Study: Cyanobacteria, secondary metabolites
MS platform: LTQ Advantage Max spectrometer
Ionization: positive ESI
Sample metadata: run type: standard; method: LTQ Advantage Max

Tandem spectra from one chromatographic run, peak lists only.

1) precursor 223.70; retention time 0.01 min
strong (>30%): 125.110 139.030 153.146 153.977 166.168 168.033 179.131 180.942 182.926 187.117 195.058 197.842 205.222
medium (5-30%): 97.018 98.110 107.933 109.106 126.933 146.118 167.032 177.213 180.097

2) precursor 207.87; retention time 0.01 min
strong (>30%): 148.122 169.877 184.905 188.996
medium (5-30%): 98.109 105.096 131.048 148.989 151.940 165.070 179.019 190.227
weak (<5%): 122.134

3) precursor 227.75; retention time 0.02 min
strong (>30%): 108.971 172.050 183.191 191.242 209.120 210.258
medium (5-30%): 70.892 83.022 95.026 97.136 98.037 98.991 102.127 116.048 120.832 133.122 143.985 148.927 181.196 187.051 192.794 211.065

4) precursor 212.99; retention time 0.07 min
strong (>30%): 97.046 149.175 171.145 177.056 185.131 195.002
medium (5-30%): 83.065 106.920 110.933 120.924 125.108 127.945 129.892 134.971 155.125 159.044 181.147 188.820

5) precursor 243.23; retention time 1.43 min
strong (>30%): 197.024 215.003
medium (5-30%): 162.896 169.002 182.976 205.021 225.092
weak (<5%): 203.844

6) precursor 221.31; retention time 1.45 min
strong (>30%): 99.058 151.036 164.988 173.094 175.121 179.212 185.101
medium (5-30%): 100.965 105.084 115.098 126.947 129.073 132.109 132.942 134.004 147.181 148.975 157.062 159.071 177.033 188.958 212.159

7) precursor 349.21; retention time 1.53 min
strong (>30%): 217.246 243.170 331.167
medium (5-30%): 233.963 261.204 291.007 305.057 306.362 317.008 340.334
weak (<5%): 199.107 275.228 287.192

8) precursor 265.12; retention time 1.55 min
strong (>30%): 160.901 204.924
medium (5-30%): 158.993 175.055 218.878
weak (<5%): 206.983

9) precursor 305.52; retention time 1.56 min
strong (>30%): 173.039 237.033 287.048
medium (5-30%): 154.871 158.933 199.181 215.070 216.894 220.801 243.088 247.079 261.156 276.279 277.064 284.846 288.172 292.680 293.732
weak (<5%): 245.112 295.082

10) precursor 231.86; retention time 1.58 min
strong (>30%): 208.774 214.000
medium (5-30%): 109.886 119.114 129.975 132.069 132.849 143.126 144.150 163.077 163.997 171.176 182.080 187.026 191.056 196.024 202.785 203.869 206.049 215.068 220.155 227.177

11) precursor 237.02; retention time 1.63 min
strong (>30%): 104.995 131.010 132.898 192.925 208.764 219.083
medium (5-30%): 95.005 125.108 127.130 145.094 146.940 148.935 155.026 160.970 166.981 172.972 176.897 179.067 191.170 191.880 227.207

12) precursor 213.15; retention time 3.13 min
strong (>30%): 169.199 177.080 195.103
medium (5-30%): 80.967 95.059 100.967 108.966 123.126 124.981 127.162 134.922 137.023 143.064 154.878 161.165 171.132 181.075
weak (<5%): 91.059 186.875
